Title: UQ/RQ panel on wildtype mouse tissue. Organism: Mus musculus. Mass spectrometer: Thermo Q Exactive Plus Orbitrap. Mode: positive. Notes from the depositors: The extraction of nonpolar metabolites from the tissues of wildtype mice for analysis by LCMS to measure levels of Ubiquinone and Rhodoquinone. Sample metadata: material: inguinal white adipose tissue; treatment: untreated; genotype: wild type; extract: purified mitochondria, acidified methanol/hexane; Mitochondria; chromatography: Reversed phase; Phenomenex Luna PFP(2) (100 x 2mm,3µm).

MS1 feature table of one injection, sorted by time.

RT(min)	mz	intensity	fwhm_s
9.43	793.600	1.6e4	3
9.43	883.675	4.9e4	49
9.43	723.509	2.9e4	160
9.43	871.729	2.6e4	2
9.43	642.516	2.5e4	2
9.43	702.526	2.0e4	3
9.43	791.547	1.9e4	5
9.43	905.629	1.9e4	5
9.43	819.601	1.6e4	2
9.43	858.668	1.6e4	9
9.43	836.576	1.5e4	6
9.43	797.546	1.5e4	1
9.43	903.748	1.4e4	2
9.43	626.397	1.3e4	2
9.44	727.458	2.0e4	6
9.44	788.612	1.5e4	1
9.45	872.749	1.5e4	1
9.45	751.526	2.1e4	7
9.45	601.460	1.4e4	2
9.45	721.500	1.4e4	12
9.45	861.591	2.1e4	5
9.45	649.450	1.6e4	2
9.46	661.505	2.2e4	38
9.46	638.644	2.1e4	1
9.46	839.639	1.5e4	7
9.46	967.706	1.5e4	2
9.46	877.730	1.4e4	1
9.46	944.721	1.4e4	10
9.46	647.463	1.3e4	4
9.46	881.652	2.4e4	2
9.46	796.539	1.6e4	5
9.46	753.504	1.5e4	1
9.46	874.793	1.4e4	1
9.46	842.677	1.4e4	3
9.46	717.553	1.2e4	10
9.46	916.682	1.6e4	2
9.47	872.737	1.6e4	1
9.47	916.696	1.5e4	3
9.47	610.633	4.7e4	1
9.47	744.580	1.4e4	8
9.47	677.483	1.6e4	5
9.47	775.574	1.5e4	4
9.47	814.641	1.3e4	4
9.48	630.620	1.6e4	3
9.48	801.602	1.5e4	2
9.48	879.597	1.8e4	1
9.49	613.616	2.9e4	29
9.49	732.556	2.0e4	5
9.49	792.592	1.9e4	6
9.49	926.744	1.3e4	1
9.49	760.579	1.7e4	9
9.49	648.473	1.3e4	2
9.50	935.708	4.7e4	80
9.50	907.673	4.6e4	20
9.50	912.712	3.8e4	84
9.50	885.695	3.6e4	73
9.50	686.434	3.5e4	29
9.50	870.715	3.4e4	16
9.50	865.672	3.0e4	17
9.50	881.639	2.2e4	4
9.50	931.684	2.1e4	8
9.50	945.733	1.9e4	1
9.50	899.748	1.8e4	11
9.50	837.590	1.8e4	11
9.50	914.728	1.5e4	6
9.50	746.562	1.4e4	15
9.50	777.580	1.4e4	14
9.50	787.587	1.3e4	12
9.50	840.667	1.3e4	1
9.50	883.678	4.5e4	15
9.50	868.696	3.9e4	59
9.50	889.665	2.2e4	21
9.50	882.659	2.2e4	2
9.50	941.706	2.2e4	16
9.50	934.695	2.0e4	8
9.50	857.662	1.9e4	3
9.50	751.527	1.9e4	5
9.50	872.748	1.8e4	3
9.50	793.594	1.7e4	3
9.50	843.682	1.7e4	5
9.50	677.479	1.7e4	4
9.50	773.429	1.6e4	1
9.50	619.429	1.6e4	1
9.50	967.690	1.6e4	3
9.50	842.685	1.5e4	1
9.50	965.711	1.5e4	3
9.50	666.467	1.4e4	3
9.50	838.604	1.3e4	1
9.50	632.652	1.3e4	1
9.50	732.563	1.8e4	2
9.50	693.489	1.4e4	1
9.50	659.509	1.3e4	24
9.51	617.471	1.6e4	37
9.51	889.662	2.2e4	10
9.51	748.552	1.8e4	3
9.51	601.465	1.7e4	5
9.52	648.466	1.3e4	1
9.52	630.621	1.8e4	11
9.52	673.538	1.4e4	3
9.52	811.560	1.4e4	2
9.53	638.641	2.0e4	1
9.53	861.589	1.6e4	1
9.53	945.722	1.6e4	5
9.54	702.535	2.0e4	5
9.54	861.598	1.5e4	5
9.54	905.635	1.4e4	3
9.54	753.510	2.0e4	6
9.54	940.731	1.6e4	17
9.54	689.531	1.5e4	3
9.54	910.699	3.9e4	20
9.54	638.617	2.3e4	4
9.54	879.597	2.0e4	3
9.54	881.629	1.7e4	1
9.54	799.572	1.5e4	3
9.54	887.699	1.5e4	2
9.54	619.431	1.5e4	1
9.54	813.624	1.5e4	5
9.54	938.729	1.8e4	2
9.54	905.619	1.8e4	2
9.54	713.438	1.5e4	2
9.54	673.526	1.3e4	1
9.55	723.509	2.7e4	9
9.55	836.585	1.4e4	3
9.55	605.419	1.9e4	7
9.55	767.529	1.7e4	5
9.55	773.430	1.4e4	1
9.55	842.682	1.4e4	2
9.55	951.694	1.3e4	3
9.55	659.516	1.5e4	4
9.56	610.633	4.8e4	6
9.56	727.465	1.9e4	2
9.56	915.695	2.4e4	2
9.56	669.424	2.1e4	16
9.56	836.584	1.5e4	2
9.56	682.486	1.9e4	12
9.57	744.581	1.6e4	5
9.57	605.424	1.5e4	3
9.57	753.516	2.0e4	2
9.57	880.623	1.6e4	2
9.57	666.464	1.4e4	6
9.57	881.645	2.2e4	2
9.57	732.556	2.1e4	7
9.57	811.568	1.7e4	3
9.57	649.444	1.7e4	10
9.57	792.594	1.6e4	1
9.57	601.461	1.4e4	5
9.57	914.730	1.4e4	5
9.57	763.553	1.4e4	6
9.58	710.513	2.0e4	30
9.58	775.574	1.5e4	6
9.58	690.525	1.6e4	25
9.58	887.686	1.3e4	2
9.58	647.470	1.4e4	2
9.58	774.587	1.4e4	3
9.58	619.440	1.4e4	9
9.58	839.642	1.3e4	1
9.58	887.708	1.5e4	2
9.59	913.716	2.9e4	9
9.59	881.630	2.1e4	1
9.59	793.594	1.7e4	7
9.59	858.664	1.5e4	3
9.59	865.834	1.3e4	12
9.59	721.500	1.3e4	5
9.59	791.548	1.6e4	6
9.59	693.486	1.5e4	2
9.59	673.536	1.4e4	1
9.60	925.737	1.9e4	2
9.60	899.751	1.6e4	1
9.60	945.720	1.4e4	2
9.60	683.431	1.3e4	5
9.60	638.642	2.2e4	2
9.60	835.571	2.0e4	8
9.60	811.558	1.6e4	1
9.60	881.644	2.1e4	6
9.60	751.523	2.0e4	8
9.60	727.467	1.8e4	2
9.60	879.596	1.8e4	3
9.60	753.511	1.7e4	4
9.60	886.706	1.6e4	7
9.60	813.610	1.5e4	4
9.61	730.564	2.2e4	15
9.61	767.535	1.6e4	4
9.61	882.659	1.5e4	4
9.61	693.472	1.4e4	2
9.61	905.637	1.3e4	3
9.61	915.686	2.6e4	3
9.61	669.624	2.4e4	11
9.61	788.605	2.0e4	14
9.61	689.527	1.6e4	7
9.61	814.637	1.6e4	6
9.61	629.504	1.5e4	3
9.61	951.691	1.4e4	4
9.61	777.587	1.4e4	2
9.61	705.514	1.3e4	4
9.61	638.619	2.4e4	1
9.61	811.571	1.5e4	2
9.61	863.628	1.4e4	3
9.61	947.736	1.4e4	3
9.62	673.537	1.4e4	2
9.62	661.505	2.6e4	6
9.62	639.617	1.3e4	1
9.63	716.553	2.3e4	14
9.63	610.618	4.8e4	2
9.63	658.511	2.4e4	18
9.63	767.526	1.9e4	1
9.63	645.507	1.9e4	26
9.63	700.559	1.6e4	13
9.63	882.673	1.3e4	3
9.63	832.640	1.3e4	3
9.63	839.645	1.7e4	7
9.63	927.732	1.7e4	5
9.63	819.594	1.6e4	6
9.63	836.582	1.4e4	4
9.64	915.695	2.1e4	2
9.64	601.468	1.6e4	4
9.64	839.632	1.5e4	1
9.64	967.701	1.4e4	2
9.64	638.620	2.2e4	2
9.64	629.498	1.5e4	4
9.64	799.581	1.3e4	2
9.64	617.471	1.6e4	2
9.64	677.485	1.6e4	10
9.64	744.574	1.3e4	2
9.64	918.704	3.9e4	28
9.64	924.756	2.7e4	15
9.64	841.684	1.9e4	5
9.64	887.693	1.4e4	2
9.65	865.668	3.1e4	4
9.65	915.687	2.6e4	4
9.65	938.723	2.1e4	9
9.65	934.708	1.9e4	6
9.65	732.553	1.9e4	5
9.65	931.680	1.9e4	7
9.65	899.750	1.9e4	5
9.65	751.531	1.9e4	2
9.65	861.594	1.9e4	6
9.65	945.722	1.8e4	3
9.65	882.654	1.7e4	3
9.65	872.753	1.7e4	3
9.65	863.623	1.6e4	4
9.65	811.567	1.6e4	2
9.65	837.585	1.4e4	2
9.65	796.549	1.4e4	1
9.65	905.627	1.4e4	1
9.65	787.583	1.3e4	3
9.65	945.735	1.4e4	2
9.66	926.709	1.5e4	2
9.66	666.462	1.4e4	5
9.66	792.587	1.9e4	5
9.66	605.418	1.8e4	5
9.66	649.442	1.7e4	3
9.66	656.524	1.5e4	24
9.66	877.721	1.4e4	6
9.67	702.536	1.7e4	4
9.67	858.671	1.3e4	9
9.67	697.656	1.7e4	5
9.67	610.633	4.9e4	1
9.67	731.486	2.6e4	43
9.67	879.601	1.9e4	2
9.67	744.583	1.5e4	3
9.67	914.735	1.5e4	4
9.67	903.739	1.4e4	12
9.68	912.715	2.7e4	2
9.68	886.705	1.7e4	2
9.68	866.683	1.6e4	5
9.68	630.615	1.4e4	1
9.68	707.484	1.3e4	2
9.68	943.710	2.0e4	2
9.68	889.667	1.8e4	2
9.68	649.452	1.6e4	1
9.68	746.561	1.3e4	4
9.68	774.580	1.3e4	2
9.68	717.551	1.3e4	2
9.69	727.458	1.9e4	9
9.69	872.769	1.7e4	1
9.69	643.520	1.4e4	3
9.69	630.620	1.3e4	2
9.69	639.618	1.3e4	1
9.69	753.516	2.0e4	3
9.69	792.590	1.9e4	1
9.69	913.726	1.8e4	1
9.69	748.552	1.7e4	5
9.69	677.470	1.5e4	3
9.69	713.445	1.5e4	11
9.69	617.468	1.4e4	2
9.69	766.528	3.9e4	83
9.69	661.506	2.1e4	4
9.69	791.555	1.4e4	2
9.69	733.544	1.3e4	6
9.69	704.518	2.1e4	14
9.69	836.585	1.7e4	3
9.69	874.784	1.4e4	14
9.69	606.366	1.3e4	1
9.70	810.552	2.8e4	20
9.70	796.528	2.3e4	4
9.70	649.442	1.8e4	2
9.70	639.407	1.4e4	3
9.70	773.446	1.4e4	8
9.70	611.345	1.3e4	2
9.70	608.388	3.7e4	1
9.70	652.415	2.7e4	1
9.70	613.343	2.2e4	1
9.70	696.431	2.0e4	1
9.70	657.374	1.7e4	1
9.70	740.464	1.5e4	1
9.70	636.385	1.3e4	2
9.70	910.712	2.1e4	2
9.70	605.415	1.7e4	3
9.70	650.429	1.7e4	1
9.70	687.431	1.6e4	3
9.70	933.699	1.4e4	1
9.70	693.474	1.4e4	3
9.70	643.912	1.4e4	1
9.70	685.394	4.2e4	2
9.70	920.735	3.3e4	1
9.70	835.592	2.3e4	4
9.70	886.743	2.1e4	2
9.70	868.712	2.0e4	1
9.70	601.519	1.9e4	2
9.70	642.380	1.7e4	1
9.70	651.433	1.2e4	1
9.71	922.754	2.5e4	1
9.71	768.547	1.8e4	2
9.71	901.773	1.7e4	2
9.71	760.577	5.5e4	1
9.71	909.717	2.7e4	2
9.71	787.598	2.4e4	1
9.71	891.699	1.9e4	2
9.71	793.602	1.7e4	1
9.71	846.594	1.3e4	1
9.71	606.792	2.6e4	3
9.71	625.728	2.5e4	1
9.71	714.658	1.4e4	1
9.71	628.006	1.4e4	1
9.71	788.622	3.9e4	7
9.71	955.797	3.3e4	6
9.71	647.676	3.2e4	2
9.71	762.609	2.7e4	2
9.71	697.659	2.5e4	2
9.71	926.776	2.2e4	2
9.71	638.647	2.0e4	1
9.71	777.577	1.6e4	3
9.71	617.782	1.5e4	1
9.71	816.641	1.4e4	3
9.71	840.560	1.4e4	2
9.72	679.692	3.2e4	2
9.72	658.696	3.0e4	2
9.72	678.694	3.0e4	3
9.72	680.687	2.8e4	1
9.72	761.599	2.6e4	2
9.72	676.684	2.4e4	2
9.72	811.617	2.2e4	2
9.72	626.724	2.0e4	1
9.72	663.715	1.7e4	2
9.72	650.683	1.7e4	2
9.72	821.593	1.6e4	1
9.72	616.692	1.6e4	2
9.72	801.601	1.5e4	3
9.72	797.640	1.4e4	2
9.72	930.774	1.4e4	2
9.72	692.921	1.4e4	2
9.72	622.747	4.7e4	2
9.72	648.676	4.2e4	1
9.72	612.720	3.9e4	2
9.72	611.715	3.3e4	2
9.72	649.669	2.7e4	2
9.72	681.694	2.7e4	2
9.72	675.685	2.6e4	2
9.72	691.728	2.5e4	2
9.72	677.687	2.5e4	1
9.72	820.610	2.3e4	3
9.72	635.776	2.0e4	1
9.72	707.690	1.9e4	1
9.72	813.631	1.9e4	1
9.72	708.686	1.9e4	2
9.72	610.714	1.9e4	1
9.72	661.728	1.9e4	2
9.72	806.568	1.7e4	1
9.72	765.640	1.5e4	2
9.72	718.672	1.4e4	2
9.72	602.782	1.4e4	2
9.72	632.778	6.0e4	2
9.72	631.783	5.0e4	2
9.72	622.743	5.0e4	2
9.72	621.752	4.5e4	2
9.72	690.732	3.1e4	2
9.72	811.602	2.6e4	2
9.72	620.760	2.4e4	1
9.72	636.775	2.3e4	1
9.72	660.708	2.0e4	2
9.72	808.587	2.0e4	3
9.72	699.758	2.0e4	1
9.72	812.624	1.9e4	3
9.72	657.698	1.9e4	2
9.72	752.541	1.9e4	2
9.72	605.780	1.9e4	2
9.72	828.649	1.8e4	2
9.72	717.664	1.7e4	1
9.72	727.687	1.5e4	1
9.72	747.681	1.5e4	1
